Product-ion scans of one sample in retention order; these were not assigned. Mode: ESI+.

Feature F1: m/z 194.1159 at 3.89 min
strong (>30%): 107.0492 135.0449
medium (5-30%): 84.9575 95.0845 97.9933 98.0615 108.0512 124.9557 130.9977 133.1492 136.0446 148.1151 153.1377 154.0735
weak (<5%): 102.9726 134.8289 135.0942 150.0851 168.9172 190.9837

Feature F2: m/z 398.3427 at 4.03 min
strong (>30%): 398.3401
medium (5-30%): 84.9628 86.1003 110.0692 133.9697 149.0127 169.0659 186.9611 200.1972 228.1282 228.9012 238.9687 239.8973 244.8940 250.9725 254.0108 260.8792 274.0390 279.9271 284.1858 296.9902 297.9338 300.9320 302.0346 305.9749 327.3183 356.9561 396.4502

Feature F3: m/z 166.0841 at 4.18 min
strong (>30%): 84.9596 120.0805
medium (5-30%): 102.9681 103.0554 118.9207 122.0937 123.0888 124.0890 125.0813 132.9902 148.0846 164.0910
weak (<5%): 125.9913

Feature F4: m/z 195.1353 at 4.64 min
strong (>30%): 107.0498 135.0441
medium (5-30%): 78.0435 90.0647 98.0571 98.9861 127.0878 136.0489 154.9411
weak (<5%): 98.0494 108.0504 114.9964 135.1176 142.1393 150.8960 156.9646

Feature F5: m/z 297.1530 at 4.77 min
strong (>30%): 84.9600 98.9738 158.9288
medium (5-30%): 84.0423 114.9181 120.9773 132.0271 150.8945 152.9470 155.0895 162.0735 168.9512 173.9613 176.9414 183.0650 186.9277 187.0793 190.9492 194.9503 199.0532 211.0250 214.9114 215.0387 249.9783 250.9418 263.0915 268.9719 289.1096

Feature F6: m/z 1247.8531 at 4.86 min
strong (>30%): 431.2775 839.5649
medium (5-30%): 373.2740 432.2809 449.2873 840.5691 841.5717
weak (<5%): 355.2631 426.3224 433.2850 450.2952 632.4124 632.9152 817.5851 855.5302

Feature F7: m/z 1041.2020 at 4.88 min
strong (>30%): 373.2727 632.4119 632.9133 633.4155 855.5298 856.5341
medium (5-30%): 355.2646 356.2666 374.2746 623.4058 623.9155 624.4073 633.9191 799.5708 817.5815 818.5853 819.5861 836.5646 837.0593 837.5600 857.5403
weak (<5%): 375.2753 391.2813 437.2761 437.7764 634.4182 800.5778 858.5557

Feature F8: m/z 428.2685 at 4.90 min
strong (>30%): 355.2634
medium (5-30%): 356.2666 373.2734
weak (<5%): 145.1034 147.1163 159.1167 199.1472 213.1643 215.1800 245.1549 254.2031 261.1842 337.2515 357.2726 393.2138 411.2221

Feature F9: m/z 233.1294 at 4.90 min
strong (>30%): 105.0688 224.1226 233.1319
medium (5-30%): 82.0731 93.0688 97.9696 107.0831 119.0868 122.0321 125.0444 151.0497 152.0626 157.1012 162.0714 164.0720 165.0846 170.0770 174.1413 183.0868 185.0913 187.1084 193.0404 193.1011 196.0930 197.0986 199.0685 205.0960 206.1149

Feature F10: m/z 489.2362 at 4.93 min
strong (>30%): 431.2804 447.2437 465.2537
medium (5-30%): 80.9473 147.1137 187.1545 225.1713 262.9282 295.2460 371.0271 393.2566 411.2216 413.1884 429.2267 429.7421 432.2727 433.2365 434.2388 438.7328 448.2527 449.2820 453.2632 455.2231 456.2476 456.7440 466.2578 483.2771 489.2407

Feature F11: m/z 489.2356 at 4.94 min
strong (>30%): 80.9469 429.2324 431.2747 433.2437 447.2421 453.2563 465.2548
medium (5-30%): 82.9448 90.9777 107.0836 199.1513 293.2224 337.2501 338.2594 355.2607 393.2129 411.2296 420.2281 423.2106 430.2569 433.1945 450.2401 454.2619 454.3742 456.2442 456.7457 483.2333 483.2764

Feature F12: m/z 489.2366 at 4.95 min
strong (>30%): 80.9482 447.2428 453.2617 465.2522
medium (5-30%): 82.9461 83.0603 167.9898 184.1288 227.1406 249.0855 295.2198 299.8663 310.8819 336.8895 381.6535 399.2011 411.2207 420.2155 429.2281 431.2751 447.6962 448.2478 451.2148 451.2401 454.2695 466.2611 483.2530 489.2344

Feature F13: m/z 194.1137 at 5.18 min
strong (>30%): 107.0494 135.0444
medium (5-30%): 84.9577 90.0492 91.0586 95.0476 98.0586 98.9744 101.9514 103.9565 131.0882 133.0334 136.0463 136.0842 143.0039 150.1096 151.1216 167.0801 179.0804 194.1125
weak (<5%): 81.0684 88.9640 107.9600 148.9748

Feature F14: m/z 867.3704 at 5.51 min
strong (>30%): 453.1667
medium (5-30%): 454.1691 455.1696
weak (<5%): 127.0889 421.3728 456.1699

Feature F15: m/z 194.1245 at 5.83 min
strong (>30%): 107.0484 135.0436
medium (5-30%): 94.0722 105.0701 107.9286 108.0525 124.0734 124.1150 137.0498 167.0558 170.9671 185.0346
weak (<5%): 109.9912 136.0453 144.9291

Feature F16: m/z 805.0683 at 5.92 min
strong (>30%): 415.2823
medium (5-30%): 416.2859 433.2926
weak (<5%): 357.2794 417.2891 434.2959 608.4205 608.9230

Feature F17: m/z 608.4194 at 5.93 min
strong (>30%): 357.2795 358.2837
medium (5-30%): 431.2467 449.2559 450.2614 467.2697
weak (<5%): 175.1480 247.1691 275.1988 339.2686 359.2851 394.2664 394.7668 403.2700 403.7705 412.2783 412.7774 413.2319 421.2765 468.2704 599.4066

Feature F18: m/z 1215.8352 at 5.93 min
strong (>30%): 823.5406 824.5435
medium (5-30%): 431.2563 437.2628 825.5464 829.5585
weak (<5%): 826.5469 827.5372 830.5595

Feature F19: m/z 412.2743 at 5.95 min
strong (>30%): 357.2785
medium (5-30%): 95.0865 107.0862 121.1002 161.1342 175.1473 209.1539 215.1810 243.2089 247.1713 261.1868 339.2695 358.2818 395.2278
weak (<5%): 105.0716 135.1163 167.1070 189.1648 207.1420 221.1559 229.1950 233.1467 235.1655 263.2010 275.1996 276.2050 321.2568 359.2851

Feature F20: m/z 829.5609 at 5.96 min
strong (>30%): 437.1935 437.2647 829.5565
medium (5-30%): 415.2835 438.1912 438.2664 439.2792
weak (<5%): 215.1720 283.0912 416.2824 437.3765 455.2637 629.3926 633.9161 635.3740 635.8816 636.3676 650.4703 653.3947 750.1700 755.5251 757.5217 811.5202 823.5285 824.5623

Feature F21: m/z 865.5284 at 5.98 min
strong (>30%): 437.2591 473.2383 474.2441 475.2430
medium (5-30%): 80.9481 121.0996 438.2614 447.1932 449.2701 461.2383 465.4277 469.2042 471.7037 476.2389 477.2076 526.2733 552.7899 563.2094 588.6620 631.5438 649.2488 664.3060 666.9512 756.9467 761.7921 823.5295 829.5486 862.5096

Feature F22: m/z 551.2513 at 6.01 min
strong (>30%): 437.2645 438.2669 505.2501
medium (5-30%): 90.9759 136.0864 155.0833 210.9181 230.0102 354.9444 415.2929 417.2992 419.2634 427.3405 431.2286 432.8329 437.0102 437.0938 441.0789 444.9189 455.2771 460.8622 469.1896 483.2308 489.1950 507.1958 509.4091 523.2556 551.2550

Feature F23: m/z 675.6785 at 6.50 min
strong (>30%): 200.9527
medium (5-30%): 90.9746 96.0822 128.9538 161.0208 174.9497 192.9819 201.9573 227.2216 262.8592 270.9977 273.1481 278.9255 289.9102 303.9988 321.3193 336.9293 337.1024 338.3390 346.8816 358.8322 397.2641 447.8335 632.9971 649.9723 655.4135 672.5463 673.3633

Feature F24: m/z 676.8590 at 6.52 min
strong (>30%): 200.9534
medium (5-30%): 97.1026 122.0377 124.0897 158.9601 163.1475 169.1606 176.9689 184.8872 226.9518 238.9789 264.9257 289.0997 292.8623 321.3135 327.2480 334.8426 336.9227 338.3376 349.2283 378.2324 405.8387 426.8288 433.1876 537.5482 628.9872 655.3657
weak (<5%): 138.9714

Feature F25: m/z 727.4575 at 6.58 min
strong (>30%): 727.4629
medium (5-30%): 90.9781 133.0647 158.9673 200.9500 226.9517 252.8662 252.8903 253.8734 264.9324 289.2990 310.9298 313.0920 318.8604 320.8635 320.9502 321.0348 346.7793 359.2098 388.8512 392.2207 476.7331 550.7787 589.9058 654.7734 675.1427 686.9742 725.4847

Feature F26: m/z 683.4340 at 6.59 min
strong (>30%): 683.4385
medium (5-30%): 184.8862 225.0527 226.9559 241.0068 324.9991 327.2953 346.7848 355.0634 361.0424
weak (<5%): 91.0568 144.9273 158.9663 174.9503 200.9493 213.0362 264.9225 277.8206 286.8392 341.0171 342.0237 359.0163 369.3074 378.9039 540.8569 555.2638 612.7612 618.9472

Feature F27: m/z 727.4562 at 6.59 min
strong (>30%): 727.4621
medium (5-30%): 153.0525 158.9629 200.9583 216.9433 226.9495 281.1310 283.0303 291.1543 320.8500 388.2206 388.8464 446.8958 510.2586 570.8183 572.0541 657.3698 685.4424
weak (<5%): 140.0697 184.8921 225.0762 227.9534 252.8771 317.1973 321.8715 401.2415 723.4409 725.3058

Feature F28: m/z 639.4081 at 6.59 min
strong (>30%): 639.4099
medium (5-30%): 83.0088 90.9787 139.1111 141.0531 227.9577 246.1105 257.1825 264.9225 278.1449 284.2614 294.8750 360.3159 449.2226 513.2292 573.2382 621.1747 636.0533 636.3887
weak (<5%): 232.9625 234.9059 261.1185 296.8692 302.0574 326.9042 375.1998 427.2603 538.3232

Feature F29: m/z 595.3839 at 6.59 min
strong (>30%): 252.8797 595.3816
medium (5-30%): 184.8908 252.9751 256.9607 282.1592 313.0471 320.8640 332.1617 336.9321 368.1803 369.1700 409.1083 471.0250 509.2922 531.1590 557.2170 561.2956 592.3771 593.3174
weak (<5%): 174.9536 200.9546 312.3334 347.7868 436.3627 479.0736 581.8002 586.0506

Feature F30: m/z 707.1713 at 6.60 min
strong (>30%): 707.1700
medium (5-30%): 185.1320 200.9529 216.9489 308.3065 346.7905 378.8448 390.8596 419.0994
weak (<5%): 199.1480 209.0036 232.9157 242.9475 282.8804 299.0922 344.7856 395.1342 446.7128 460.8015 469.0082 476.0948 509.4562 524.7752 564.4344 570.2055 603.4457 703.4576 705.3604

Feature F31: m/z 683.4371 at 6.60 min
strong (>30%): 683.4349
medium (5-30%): 83.0646 90.9777 149.0478 174.9533 228.9508 230.9653 276.1042 294.8657 298.9138 334.8825 343.7803 345.2287 355.0677 378.8920 385.0543 418.9933 420.8168 432.8727 437.1941 444.8617 456.2735 489.9096 490.0613 524.8311 526.7917 612.9581 619.3325

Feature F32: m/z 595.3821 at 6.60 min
strong (>30%): 595.3811
medium (5-30%): 158.9450 184.8906 200.9618 210.9980 246.1053 252.8768 320.8659 346.7911 347.1773 552.3223
weak (<5%): 153.1402 164.9155 177.0472 190.9196 202.9035 213.2297 253.8745 312.3328 344.7901 374.9047 377.1570 394.8224 403.2035 409.1087 546.8261 548.3204 593.3015

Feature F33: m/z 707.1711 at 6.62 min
strong (>30%): 707.1673
medium (5-30%): 128.9535 200.9481 226.9548 239.1028 304.9146 336.9258 432.9821 437.2661 619.3917 640.4294
weak (<5%): 161.0178 174.9531 232.9124 253.1089 264.9168 332.0460 365.0335 405.1650 422.2022 438.2631 502.8611 541.2216 551.2817 593.1277 623.2804 661.4753 671.3632

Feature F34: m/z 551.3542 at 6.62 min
strong (>30%): 551.3569
medium (5-30%): 437.2524 460.3825 548.4774
weak (<5%): 111.0397 155.0644 186.8905 224.2042 232.9658 235.1287 242.1297 249.0384 252.9241 256.2522 269.3043 287.1454 291.2009 305.0960 310.8283 324.2909 345.2301 427.2552 465.1553 510.2528 530.4902

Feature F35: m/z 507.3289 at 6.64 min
strong (>30%): 507.3268
medium (5-30%): 95.0862 121.0218 128.9509 177.0866 236.1200 252.8759 277.1316 346.7770 391.0396 399.7928 421.2272 451.2620 472.7680 479.2023 504.3562
weak (<5%): 202.8830 240.9246 243.2890 444.3939

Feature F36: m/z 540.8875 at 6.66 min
strong (>30%): 200.9539
medium (5-30%): 90.9771 111.0482 158.9637 167.1440 181.0546 184.8916 204.0629 226.9518 256.2645 270.3193 283.2644 292.8766 306.8400 311.2917 334.8543 336.9222 356.0699 371.2026 378.8987 402.2080
weak (<5%): 103.0777 128.9492 320.8617 503.1794

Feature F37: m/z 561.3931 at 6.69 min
strong (>30%): 90.9816 128.9512 175.0368 177.1132 200.9487 254.8809 262.8696 267.2737 281.1346 291.1110 298.3470 304.9388 322.8227 333.0888 337.9382 352.9157 360.8437 400.1590 435.2090 437.2564 494.2262 511.5247 515.1771 520.3602 540.7903

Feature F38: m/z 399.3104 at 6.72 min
strong (>30%): 399.3089
medium (5-30%): 81.0693 106.0390 118.9735 130.0427 171.0078 185.8884 189.0219 213.0530 249.1406 264.9756 280.8781 311.2984 343.2248 397.3231
weak (<5%): 395.9561

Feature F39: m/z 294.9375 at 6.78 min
strong (>30%): 90.9761 158.9606
medium (5-30%): 91.1034 91.9796 102.1271 111.0429 119.0820 179.0702 217.1955 237.1010 253.1592 254.9821 265.1149 289.1660 292.2721 293.1537

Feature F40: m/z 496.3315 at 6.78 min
strong (>30%): 90.9761 158.9644 226.9551
medium (5-30%): 83.0587 123.0390 184.8870 203.0561 226.8751 243.8488 250.8827 252.8740 265.0296 269.0031 282.8182 338.2410 358.1540 359.2443 397.1396 405.2946 437.2651 447.2422 494.4492 494.5648
weak (<5%): 162.9925 242.8499 357.2431

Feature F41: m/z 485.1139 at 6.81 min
strong (>30%): 228.2325 283.2599 437.2619 483.2968 485.1168
medium (5-30%): 80.9484 90.9790 140.9548 158.9582 184.8869 191.0263 198.0125 228.1940 231.0792 242.2422 255.1199 256.2638 284.8187 305.0617 312.3029 346.2757 387.2286 438.2777 441.3258 457.3493 483.0458 483.2538

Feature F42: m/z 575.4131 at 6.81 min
strong (>30%): 575.4134
medium (5-30%): 90.9804 182.8955 199.7863 200.9519 211.0963 216.9640 229.9525 284.8561 346.7884 354.8360 355.2148 426.7594 437.2684 438.2634 512.0758 573.2794
weak (<5%): 256.8058 281.2398 286.9745 290.9551 314.3426 373.1416 437.1865 455.2776 467.3048 485.1545 514.3807

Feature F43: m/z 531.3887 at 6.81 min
strong (>30%): 531.3879
medium (5-30%): 90.9771 128.9521 130.9884 132.9892 146.9675 158.9629 169.0851 184.8881 191.0672 200.1163 215.1625 226.9532 255.9857 283.2490 284.2667 287.1531 292.9196 346.7931 357.1432 464.2504 529.3100
weak (<5%): 282.8852 320.8694

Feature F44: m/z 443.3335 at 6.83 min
strong (>30%): 443.3354
medium (5-30%): 159.1186 167.0513 176.9683 184.8873 242.8507 277.8997 357.2319 369.2119 372.2967 406.2161 441.3498
weak (<5%): 123.0768 154.9674 440.3384

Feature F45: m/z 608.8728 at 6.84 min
strong (>30%): 200.9512
medium (5-30%): 106.9595 226.9546 242.9457 336.9312 345.2015 347.1658 348.2500 360.8683 365.1564 404.7648 408.0662 477.9950 502.1998 543.0348 605.4266 606.4059
weak (<5%): 115.0130 132.9705 151.1110 201.9565 224.8791 226.8654 279.1577 315.1962 320.8592 572.0246 606.8933

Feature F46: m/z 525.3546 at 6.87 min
strong (>30%): 184.8907 252.8752 320.8644 525.3496
medium (5-30%): 107.0875 200.9477 218.9115 250.1852 283.2604 284.8155 305.1969 325.2354 342.8022 344.2246 344.7723 346.7868 347.7921 351.1609 372.1736 417.1933 465.2191 522.5859 523.3251 523.8193
weak (<5%): 382.3678 523.5844

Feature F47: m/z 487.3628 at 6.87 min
strong (>30%): 487.3611
medium (5-30%): 80.9470 107.9665 169.0500 200.1992 216.9229 253.0382 284.2658 356.1068 431.3332 485.1016 485.3423 485.7362
weak (<5%): 128.9501 226.9543 256.2654 357.1549 438.2713 443.2180 451.0733

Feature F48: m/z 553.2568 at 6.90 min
strong (>30%): 553.2537
medium (5-30%): 419.1768 550.6301
weak (<5%): 151.0337 158.9635 162.9008 194.9863 200.0776 200.9484 201.0854 221.0771 227.0097 282.2824 285.0370 285.1234 294.2598 296.7029 298.3425 301.2144 303.8628 420.1865 422.1478 478.1978 509.5193 514.5951 551.3440 551.6324

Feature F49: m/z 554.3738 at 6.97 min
strong (>30%): 551.6309 554.3721
medium (5-30%): 83.0478 125.0225 142.9533 184.8905 216.9171 226.9465 226.9672 265.1409 282.9644 283.2646 299.3508 306.9157 311.2915 312.3027 381.2042 387.2278 419.1768 463.2029 473.3696 483.3083 489.2866 492.3751 551.2917 551.3665 552.6429
weak (<5%): 489.3992

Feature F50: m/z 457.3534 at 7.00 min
strong (>30%): 457.3495
medium (5-30%): 120.9866 184.8884 185.8901 227.2056 231.0932 252.8740 256.2684 319.1651 320.8460 331.1540 351.1784 399.3285 411.3099 416.2222 437.2183 455.2806 455.4394
weak (<5%): 82.9423 133.0977 250.9542 357.1497 395.1678

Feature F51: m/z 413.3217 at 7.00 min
strong (>30%): 413.3226
medium (5-30%): 82.9451 83.0612 147.0003 176.0680 213.2421 243.0695 277.0154 289.1618 294.1225 325.2073 350.3020 387.3333 389.2568 411.3235
weak (<5%): 123.1178 355.1685

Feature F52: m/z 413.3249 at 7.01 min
strong (>30%): 413.3232
medium (5-30%): 80.9536 107.9706 119.0849 141.0117 143.0699 148.1171 184.8831 217.9318 263.2335 265.2741 283.1529 301.1409 303.3048 336.3140 349.1931 371.1645 410.4321 411.1859
weak (<5%): 109.0992 160.1140 247.0731 343.2133 357.1335 370.2756 372.1729 411.0967 411.3376

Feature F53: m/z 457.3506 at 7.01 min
strong (>30%): 457.3511
medium (5-30%): 82.9457 156.1407 184.8880 315.1552 347.1727 455.1377 455.2752
weak (<5%): 128.9530 181.1162 182.8939 203.9093 252.8754 255.2372 265.9563 283.2655 284.8115 331.2126 357.1390 373.2096 423.1612 436.2481 453.7966 455.3355

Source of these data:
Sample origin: Prevotella bivia
Mass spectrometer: maXis
Preparation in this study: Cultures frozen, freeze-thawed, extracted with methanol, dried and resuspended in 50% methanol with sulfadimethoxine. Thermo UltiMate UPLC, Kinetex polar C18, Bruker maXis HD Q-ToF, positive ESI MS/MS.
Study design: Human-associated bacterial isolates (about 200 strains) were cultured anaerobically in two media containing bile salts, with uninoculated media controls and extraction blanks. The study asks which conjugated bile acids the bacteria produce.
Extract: methanol
Method: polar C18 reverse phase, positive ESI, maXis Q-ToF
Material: bacterial culture
Time: 72 h anaerobic incubation
Strain: Prevotella bivia DNF00188
Medium: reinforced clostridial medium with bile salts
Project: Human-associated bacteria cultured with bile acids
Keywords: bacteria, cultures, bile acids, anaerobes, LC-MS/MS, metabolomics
